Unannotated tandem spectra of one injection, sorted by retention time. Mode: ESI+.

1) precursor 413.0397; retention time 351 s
143.129 (167); 171.182 (106); 172.074 (95); 195.081 (101); 208.112 (99); 209.124 (110); 249.201 (198); 267.170 (218); 382.178 (138); 385.254 (110); 393.197 (148); 394.231 (315); 395.337 (242); 396.167 (101); 396.358 (126); 397.267 (999); 398.250 (430); 410.245 (158)

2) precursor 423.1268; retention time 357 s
267.230 (75); 281.120 (119); 293.170 (121); 307.158 (123); 309.159 (73); 335.175 (77); 347.186 (74); 363.221 (93); 365.193 (102); 377.301 (146); 385.208 (107); 387.216 (371); 391.205 (83); 393.211 (99); 403.252 (622); 404.246 (186); 405.258 (999); 406.206 (142)

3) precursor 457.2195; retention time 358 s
279.193 (157); 281.202 (117); 297.191 (94); 299.175 (118); 339.175 (118); 357.176 (999); 358.169 (381); 401.203 (112); 403.218 (190); 419.233 (303); 420.199 (104); 421.243 (292); 425.216 (219); 427.205 (103); 437.219 (822); 438.275 (393); 439.263 (619); 440.231 (193)

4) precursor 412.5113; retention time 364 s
173.114 (188); 181.012 (69); 207.089 (64); 209.205 (154); 211.157 (95); 225.139 (72); 234.158 (69); 267.177 (384); 340.282 (64); 368.191 (84); 382.225 (87); 393.255 (72); 394.272 (77); 395.203 (94); 396.259 (193); 397.276 (999); 398.255 (120); 410.271 (140)

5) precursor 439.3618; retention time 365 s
265.125 (117); 281.170 (113); 283.170 (105); 293.128 (63); 323.177 (58); 363.166 (79); 365.244 (74); 379.271 (76); 385.242 (158); 391.201 (152); 403.221 (298); 404.247 (112); 409.273 (61); 419.202 (79); 420.210 (127); 421.204 (999); 422.249 (250); 423.235 (122)

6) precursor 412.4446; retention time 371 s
185.077 (90); 190.031 (99); 206.210 (154); 209.019 (89); 267.104 (290); 268.095 (91); 377.159 (157); 381.050 (95); 382.254 (111); 392.309 (112); 393.263 (351); 394.315 (254); 395.182 (294); 395.341 (156); 396.264 (316); 397.277 (821); 398.246 (146); 410.277 (999)

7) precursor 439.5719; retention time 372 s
263.182 (53); 279.206 (118); 281.206 (274); 282.183 (70); 283.211 (62); 293.149 (63); 295.190 (60); 297.133 (54); 323.192 (59); 385.246 (55); 393.247 (54); 402.267 (87); 403.247 (353); 405.285 (91); 420.247 (261); 421.218 (999); 422.226 (290); 423.260 (225)

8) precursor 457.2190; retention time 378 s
209.131 (94); 279.174 (142); 281.165 (334); 293.191 (116); 297.181 (173); 299.214 (122); 319.185 (108); 337.187 (94); 403.222 (262); 409.243 (116); 419.251 (305); 420.270 (110); 421.254 (639); 422.290 (164); 437.245 (663); 438.257 (168); 439.224 (999); 440.243 (269)

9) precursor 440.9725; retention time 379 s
185.086 (76); 279.187 (141); 281.173 (197); 283.172 (117); 311.192 (114); 323.201 (73); 347.204 (76); 391.218 (62); 393.237 (80); 403.262 (218); 404.283 (87); 405.245 (360); 406.249 (103); 411.237 (63); 421.255 (999); 422.257 (221); 423.241 (914); 424.238 (191)

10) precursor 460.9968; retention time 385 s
269.202 (145); 271.110 (88); 283.192 (155); 287.185 (121); 337.228 (219); 338.146 (82); 367.257 (222); 368.260 (85); 385.213 (91); 405.232 (198); 407.255 (216); 408.301 (111); 423.232 (380); 425.244 (315); 441.248 (465); 442.235 (180); 443.288 (999); 444.285 (334)

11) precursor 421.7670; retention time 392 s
227.167 (44); 247.155 (309); 248.084 (48); 249.161 (195); 250.208 (65); 265.139 (229); 267.159 (419); 268.191 (60); 375.265 (83); 385.246 (127); 386.260 (41); 403.233 (999); 404.248 (230); 405.240 (109)

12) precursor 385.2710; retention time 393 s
233.141 (173); 247.133 (481); 275.155 (154); 277.181 (146); 299.214 (181); 301.116 (286); 303.180 (190); 311.128 (196); 315.192 (139); 317.253 (157); 329.241 (139); 341.185 (375); 349.225 (149); 350.324 (134); 366.184 (362); 367.203 (999); 368.168 (440); 369.235 (318)

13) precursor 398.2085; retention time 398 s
128.135 (84); 129.106 (91); 142.162 (91); 143.116 (93); 145.092 (93); 157.160 (261); 159.192 (76); 160.084 (95); 210.999 (79); 253.122 (177); 255.191 (74); 327.298 (380); 379.253 (123); 380.324 (71); 381.379 (113); 382.203 (85); 383.228 (119); 396.309 (999)

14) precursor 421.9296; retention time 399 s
247.135 (205); 248.164 (59); 249.152 (116); 265.141 (199); 267.170 (278); 279.148 (68); 281.189 (142); 307.168 (63); 323.250 (52); 347.186 (58); 375.284 (101); 385.245 (234); 386.254 (55); 387.246 (138); 391.231 (50); 403.239 (999); 404.236 (320); 405.228 (480)

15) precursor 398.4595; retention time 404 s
133.166 (379); 147.107 (244); 157.125 (536); 169.094 (300); 198.240 (256); 223.026 (227); 240.160 (628); 251.121 (272); 253.195 (341); 309.077 (244); 325.259 (338); 327.218 (391); 361.318 (418); 379.218 (999); 380.301 (231); 381.226 (700); 382.251 (409); 383.094 (366)

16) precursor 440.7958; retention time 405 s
265.165 (84); 279.169 (85); 281.172 (148); 283.180 (119); 297.162 (53); 299.222 (70); 311.196 (58); 327.253 (53); 337.195 (58); 393.197 (88); 403.229 (354); 404.252 (82); 405.244 (366); 406.340 (79); 421.251 (999); 422.235 (333); 423.229 (665); 424.207 (195)

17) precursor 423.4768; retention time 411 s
265.149 (49); 293.215 (105); 311.199 (270); 312.183 (45); 325.215 (162); 326.225 (49); 387.252 (406); 388.259 (118); 393.234 (56); 405.253 (999); 406.231 (226)

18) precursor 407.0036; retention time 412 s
247.135 (136); 265.177 (284); 267.187 (58); 273.145 (90); 275.182 (82); 279.148 (80); 281.151 (95); 293.191 (445); 294.208 (96); 305.181 (82); 307.234 (62); 317.205 (56); 369.257 (119); 370.287 (63); 371.219 (58); 387.226 (999); 388.247 (308); 389.235 (202)

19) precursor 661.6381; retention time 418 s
271.106 (46); 413.198 (336); 414.162 (91); 431.198 (291); 432.210 (76); 531.128 (51); 591.166 (999); 592.173 (298); 593.146 (57); 601.207 (176); 602.274 (58)

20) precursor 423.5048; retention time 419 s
267.146 (43); 281.143 (62); 283.193 (53); 293.166 (130); 295.234 (59); 311.168 (196); 312.184 (67); 325.285 (61); 387.225 (306); 388.230 (104); 393.222 (61); 405.238 (999); 406.240 (237); 407.229 (47)

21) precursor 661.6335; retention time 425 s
353.220 (46); 413.224 (279); 414.189 (75); 431.198 (353); 432.187 (80); 531.150 (42); 591.193 (999); 592.222 (193); 593.084 (64); 601.236 (157); 602.237 (63); 607.307 (41); 643.290 (59); 645.145 (47)

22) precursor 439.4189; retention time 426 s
263.145 (53); 281.154 (406); 282.204 (88); 295.159 (49); 297.156 (71); 309.202 (71); 311.228 (43); 375.291 (56); 385.238 (121); 393.227 (182); 394.236 (87); 403.260 (462); 404.263 (161); 405.258 (51); 420.242 (117); 421.219 (999); 422.244 (292); 423.269 (190)

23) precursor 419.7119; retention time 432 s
154.028 (197); 177.998 (273); 179.041 (45); 179.972 (43); 194.998 (124); 223.005 (999); 224.013 (67); 224.971 (65); 266.151 (814); 267.134 (111); 373.143 (236); 374.086 (45); 391.141 (346); 392.059 (67); 401.160 (73); 403.165 (46)

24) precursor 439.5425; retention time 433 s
279.140 (130); 281.194 (194); 283.223 (100); 293.152 (99); 327.158 (84); 340.124 (125); 375.167 (112); 391.223 (87); 403.247 (467); 404.223 (143); 405.263 (233); 409.303 (90); 411.219 (236); 412.264 (86); 420.226 (264); 421.226 (999); 422.236 (460); 423.239 (420)

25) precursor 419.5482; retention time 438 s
122.104 (52); 154.025 (280); 178.017 (399); 179.999 (47); 194.975 (110); 223.012 (999); 223.979 (135); 224.956 (94); 266.164 (836); 267.145 (160); 373.138 (244); 374.090 (71); 375.197 (44); 391.122 (280); 392.182 (60); 401.169 (125); 403.228 (112)

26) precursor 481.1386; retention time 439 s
461.230 (999); 462.203 (363); 463.230 (102)

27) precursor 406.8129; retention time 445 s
247.095 (74); 265.223 (128); 267.135 (117); 279.197 (78); 281.116 (97); 293.235 (110); 295.163 (93); 297.189 (145); 305.199 (79); 307.180 (75); 319.203 (111); 325.185 (83); 333.229 (75); 371.230 (181); 387.229 (490); 388.255 (187); 389.225 (999); 390.221 (138)

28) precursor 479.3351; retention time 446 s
442.356 (44); 460.254 (43); 461.225 (999); 462.192 (358); 463.282 (139)

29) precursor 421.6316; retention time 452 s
247.167 (60); 265.151 (132); 266.167 (45); 279.177 (84); 281.177 (82); 283.191 (46); 291.198 (60); 293.175 (46); 307.184 (65); 375.270 (40); 385.238 (273); 386.210 (70); 387.214 (55); 403.236 (999); 404.221 (290); 405.246 (199)

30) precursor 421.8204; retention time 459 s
247.150 (74); 263.131 (89); 265.135 (91); 267.152 (70); 279.124 (118); 281.161 (88); 291.147 (69); 293.203 (92); 307.106 (83); 309.167 (54); 321.200 (65); 375.215 (115); 385.227 (299); 387.272 (81); 402.256 (64); 403.242 (999); 404.216 (264); 405.251 (284)

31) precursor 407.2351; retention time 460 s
139.146 (160); 209.096 (109); 227.158 (293); 247.127 (72); 265.167 (153); 267.202 (91); 277.169 (85); 281.149 (57); 291.175 (106); 295.169 (179); 307.214 (80); 319.149 (143); 331.217 (67); 371.239 (158); 387.250 (185); 388.225 (66); 389.245 (999); 390.270 (307)

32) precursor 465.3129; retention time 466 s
267.136 (93); 292.153 (90); 307.108 (100); 322.131 (91); 323.216 (131); 405.199 (94); 406.132 (207); 409.262 (130); 420.231 (123); 433.202 (999); 434.220 (288); 435.155 (147); 445.259 (571); 446.237 (327); 447.284 (806); 448.276 (496); 449.295 (270); 463.230 (310)

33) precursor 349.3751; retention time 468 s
121.145 (82); 157.093 (58); 173.158 (57); 180.072 (75); 195.186 (79); 228.167 (64); 239.202 (69); 247.131 (111); 250.116 (49); 256.249 (127); 266.077 (89); 276.203 (60); 279.286 (54); 291.048 (52); 330.215 (123); 331.236 (999); 332.171 (252); 333.149 (74)

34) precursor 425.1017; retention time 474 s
265.141 (176); 267.193 (177); 281.167 (162); 283.183 (208); 291.108 (86); 299.292 (86); 337.170 (90); 359.236 (173); 387.246 (232); 388.303 (93); 389.279 (209); 390.226 (95); 395.292 (261); 396.240 (98); 405.283 (775); 406.260 (333); 407.269 (999); 408.234 (239)

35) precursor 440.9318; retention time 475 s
265.141 (125); 279.153 (124); 281.130 (241); 293.161 (108); 295.140 (131); 297.202 (154); 367.262 (321); 368.242 (136); 387.235 (200); 393.230 (117); 403.207 (185); 405.244 (524); 406.285 (149); 411.221 (198); 421.265 (999); 422.283 (225); 423.247 (879); 424.244 (236)

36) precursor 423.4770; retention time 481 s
241.131 (114); 265.161 (167); 277.172 (119); 281.076 (182); 283.187 (193); 293.254 (124); 295.118 (256); 307.219 (106); 327.229 (130); 351.092 (254); 369.118 (271); 377.245 (97); 387.182 (307); 395.447 (111); 404.275 (348); 405.240 (999); 406.298 (126); 407.297 (422)

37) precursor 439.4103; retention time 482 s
267.194 (63); 279.140 (107); 281.176 (92); 283.169 (75); 297.193 (80); 311.195 (63); 313.196 (61); 333.187 (63); 343.119 (66); 369.197 (70); 391.145 (80); 393.246 (93); 403.240 (289); 404.229 (63); 419.264 (204); 420.277 (158); 421.211 (999); 422.231 (232)

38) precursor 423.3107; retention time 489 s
247.115 (100); 263.109 (90); 265.133 (133); 267.185 (77); 279.114 (179); 281.181 (160); 293.144 (105); 297.199 (108); 307.179 (116); 309.142 (89); 365.239 (115); 385.203 (103); 387.236 (240); 388.261 (117); 403.252 (749); 404.239 (295); 405.233 (999); 406.293 (209)

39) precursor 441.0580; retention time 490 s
267.128 (65); 269.190 (68); 279.210 (98); 281.189 (121); 293.163 (67); 297.127 (109); 299.265 (86); 341.183 (52); 393.225 (120); 395.227 (58); 403.240 (234); 404.251 (82); 405.261 (225); 406.209 (49); 421.235 (999); 422.201 (300); 423.253 (659); 424.272 (193)

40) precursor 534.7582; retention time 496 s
498.331 (314); 499.320 (150); 516.293 (999); 517.322 (288); 518.283 (47)

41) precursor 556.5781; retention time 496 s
265.111 (48); 335.221 (628); 336.161 (130); 337.287 (41); 340.991 (53); 347.281 (176); 348.334 (67); 391.297 (140); 392.304 (45); 409.252 (999); 410.216 (161); 478.147 (46); 510.346 (135); 538.304 (395); 539.010 (58); 539.278 (182); 540.226 (108)

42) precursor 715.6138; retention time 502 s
245.050 (67); 476.178 (72); 493.217 (70); 530.091 (131); 557.124 (78); 585.200 (74); 599.222 (749); 600.249 (138); 629.210 (131); 643.208 (65); 644.202 (111); 645.236 (999); 646.180 (295); 655.263 (939); 656.265 (202); 657.235 (103); 671.287 (73); 713.295 (287)

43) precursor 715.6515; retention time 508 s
437.128 (633); 453.297 (909); 454.274 (267); 471.206 (339); 473.117 (145); 557.161 (136); 599.164 (390); 600.193 (175); 645.185 (561); 653.315 (310); 654.316 (286); 655.248 (943); 656.305 (407); 672.273 (750); 695.331 (143); 697.335 (189); 698.247 (172); 713.292 (999)

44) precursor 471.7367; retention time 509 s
283.186 (74); 419.257 (44); 435.271 (148); 436.282 (52); 437.290 (100); 452.236 (49); 453.294 (999); 454.266 (369); 455.257 (200)

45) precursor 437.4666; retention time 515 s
265.160 (120); 277.095 (194); 279.133 (250); 281.093 (346); 292.200 (161); 303.055 (298); 325.233 (125); 391.081 (156); 391.256 (134); 392.238 (206); 401.223 (198); 402.178 (158); 403.177 (151); 409.287 (166); 418.267 (470); 419.167 (999); 420.204 (289); 421.242 (542)

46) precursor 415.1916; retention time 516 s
119.102 (999); 133.106 (241); 211.236 (147); 215.135 (139); 259.089 (262); 267.237 (140); 269.326 (143); 271.097 (152); 280.057 (302); 281.074 (155); 295.100 (667); 338.045 (408); 360.366 (149); 368.148 (162); 377.193 (170); 395.218 (736); 396.238 (969); 397.180 (494)

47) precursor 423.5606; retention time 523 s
267.141 (49); 281.174 (41); 387.230 (213); 395.175 (44); 404.281 (91); 405.262 (999); 406.271 (265); 407.282 (75)

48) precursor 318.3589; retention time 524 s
265.308 (59); 282.306 (506); 283.320 (128); 300.293 (999); 301.294 (169)

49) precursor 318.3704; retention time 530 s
264.178 (68); 265.208 (71); 270.262 (74); 282.286 (556); 283.282 (124); 300.281 (999); 301.293 (184)

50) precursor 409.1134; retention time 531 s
267.193 (98); 373.279 (103); 389.285 (141); 390.270 (60); 391.257 (999); 392.249 (236)

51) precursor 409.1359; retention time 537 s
215.154 (55); 247.122 (101); 249.173 (101); 251.190 (142); 265.162 (83); 267.149 (243); 269.150 (90); 291.181 (69); 295.192 (59); 307.220 (61); 309.206 (85); 321.261 (57); 371.281 (91); 373.270 (260); 389.262 (460); 390.251 (141); 391.242 (999); 392.286 (203)

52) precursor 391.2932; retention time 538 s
209.140 (147); 227.201 (207); 235.090 (126); 247.167 (147); 249.115 (220); 265.167 (164); 277.213 (118); 279.194 (137); 289.185 (102); 291.158 (151); 293.137 (103); 303.177 (184); 321.207 (401); 332.051 (136); 347.256 (125); 372.347 (650); 373.247 (999); 374.284 (187)

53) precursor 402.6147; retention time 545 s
128.055 (217); 146.106 (999); 147.076 (65); 282.267 (118); 300.280 (141); 301.295 (47); 336.274 (52); 366.299 (62); 384.301 (288); 385.249 (90)

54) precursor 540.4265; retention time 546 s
222.112 (41); 248.084 (55); 266.149 (252); 282.300 (85); 284.150 (999); 285.171 (180); 300.271 (166); 504.361 (153); 505.342 (69); 522.355 (426); 523.305 (135)

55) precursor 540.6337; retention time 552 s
248.100 (86); 266.131 (241); 282.251 (76); 284.145 (999); 285.119 (167); 300.213 (105); 301.293 (57); 504.322 (164); 506.401 (42); 521.299 (52); 522.335 (415); 523.277 (122); 524.321 (61)

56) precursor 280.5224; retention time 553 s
133.156 (44); 135.163 (61); 137.182 (50); 149.156 (62); 161.182 (64); 163.180 (75); 165.179 (77); 175.160 (68); 179.224 (89); 189.170 (75); 245.235 (883); 246.246 (110); 263.209 (999); 264.205 (214)

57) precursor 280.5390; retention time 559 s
133.166 (42); 135.163 (68); 147.187 (50); 149.145 (65); 151.179 (40); 161.171 (69); 163.154 (71); 165.191 (82); 170.184 (46); 175.191 (88); 179.215 (70); 184.202 (41); 189.188 (73); 221.221 (47); 245.229 (899); 246.202 (152); 263.237 (999); 264.201 (158)

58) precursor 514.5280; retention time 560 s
318.172 (433); 319.127 (67); 468.287 (89); 469.309 (49); 478.267 (69); 495.228 (66); 495.784 (43); 496.273 (999); 497.225 (406); 498.304 (170)

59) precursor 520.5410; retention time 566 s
184.045 (999); 185.052 (54); 502.328 (966); 503.305 (195)

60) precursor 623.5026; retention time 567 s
369.150 (431); 370.142 (117); 423.163 (999); 424.204 (100); 441.211 (197); 477.196 (362); 479.258 (79); 495.209 (592); 496.217 (199); 551.197 (624); 552.190 (192); 558.255 (304); 559.046 (87); 569.225 (503); 570.156 (110); 604.497 (104); 606.473 (117); 607.406 (83)

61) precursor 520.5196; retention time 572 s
184.087 (337); 502.309 (999); 503.257 (327); 504.302 (48)

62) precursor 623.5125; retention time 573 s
349.149 (321); 351.181 (242); 369.178 (522); 423.174 (557); 424.241 (255); 469.257 (221); 477.247 (272); 478.249 (213); 495.161 (275); 551.115 (601); 558.161 (480); 559.170 (336); 569.180 (667); 578.276 (234); 604.363 (523); 604.874 (236); 605.228 (535); 606.364 (999)

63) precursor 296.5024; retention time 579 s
121.156 (57); 141.141 (88); 183.162 (40); 243.221 (123); 261.232 (191); 278.276 (77); 279.213 (999); 280.182 (178)

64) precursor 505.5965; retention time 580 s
299.149 (633); 300.122 (83); 320.210 (47); 348.174 (146); 349.152 (999); 350.142 (158); 430.181 (41); 460.276 (79); 470.334 (52); 475.277 (50); 486.309 (273); 487.303 (175); 488.291 (275); 489.253 (151)

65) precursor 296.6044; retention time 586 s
233.255 (50); 243.199 (93); 261.228 (158); 278.221 (63); 279.201 (999); 280.228 (155)

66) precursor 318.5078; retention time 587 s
123.022 (96); 135.010 (103); 137.178 (141); 165.022 (153); 192.122 (152); 204.209 (122); 205.834 (98); 220.078 (142); 229.084 (113); 243.991 (110); 270.245 (184); 272.223 (170); 279.992 (114); 282.224 (314); 294.928 (102); 299.136 (337); 300.259 (999); 301.253 (229)

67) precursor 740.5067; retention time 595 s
265.150 (69); 347.240 (58); 358.383 (182); 359.364 (57); 448.276 (84); 449.292 (59); 466.328 (270); 467.286 (54); 484.298 (171); 608.167 (110); 686.429 (118); 704.527 (344); 705.469 (221); 720.517 (314); 721.561 (111); 722.532 (999); 723.494 (493); 724.496 (59)

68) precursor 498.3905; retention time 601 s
236.116 (42); 479.362 (152); 480.327 (999); 481.289 (330)

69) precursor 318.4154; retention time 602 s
159.033 (67); 217.998 (105); 220.022 (135); 227.187 (64); 245.209 (64); 255.116 (70); 263.053 (61); 264.062 (131); 270.234 (88); 280.209 (92); 281.257 (140); 282.290 (742); 283.180 (70); 289.044 (61); 299.302 (347); 300.280 (999); 301.053 (70); 301.356 (77)

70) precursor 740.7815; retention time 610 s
247.158 (84); 265.197 (56); 300.221 (71); 340.370 (57); 347.233 (60); 358.350 (239); 438.384 (151); 439.379 (57); 448.303 (192); 466.307 (256); 467.310 (77); 484.324 (155); 686.527 (65); 704.543 (416); 705.563 (227); 722.556 (999); 723.526 (635); 724.545 (124)

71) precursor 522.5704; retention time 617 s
184.051 (218); 504.292 (999); 505.285 (274); 506.335 (78)

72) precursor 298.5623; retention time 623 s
107.116 (806); 118.116 (651); 123.116 (386); 137.147 (695); 165.116 (343); 166.176 (297); 175.052 (230); 244.010 (50); 245.240 (663); 263.116 (293); 270.335 (999); 279.206 (886); 282.127 (590); 290.864 (305)

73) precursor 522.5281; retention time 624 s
184.041 (208); 184.183 (57); 259.025 (62); 305.131 (221); 397.140 (54); 438.107 (57); 439.971 (65); 457.804 (58); 460.165 (71); 460.805 (52); 476.126 (105); 482.146 (62); 503.379 (237); 504.302 (999); 505.059 (113); 505.303 (329); 506.294 (142); 514.303 (57)

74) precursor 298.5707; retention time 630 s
121.116 (117); 129.034 (181); 170.122 (107); 179.142 (93); 193.147 (90); 207.251 (82); 221.060 (67); 245.225 (321); 246.130 (151); 262.241 (106); 262.996 (78); 263.224 (297); 279.098 (898); 279.335 (107); 279.804 (171); 280.194 (999); 281.143 (87); 281.303 (68)

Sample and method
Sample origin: Fungi
Acquired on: amaZon X
Preparation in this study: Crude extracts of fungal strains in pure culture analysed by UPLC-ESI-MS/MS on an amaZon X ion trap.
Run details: method: UPLC-ESI-MS/MS, amaZon X; setting: root endosphere isolate; material: crude extract of pure fungal culture
Study: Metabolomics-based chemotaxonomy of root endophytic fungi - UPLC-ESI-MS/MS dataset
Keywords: Endophytes, Fungi
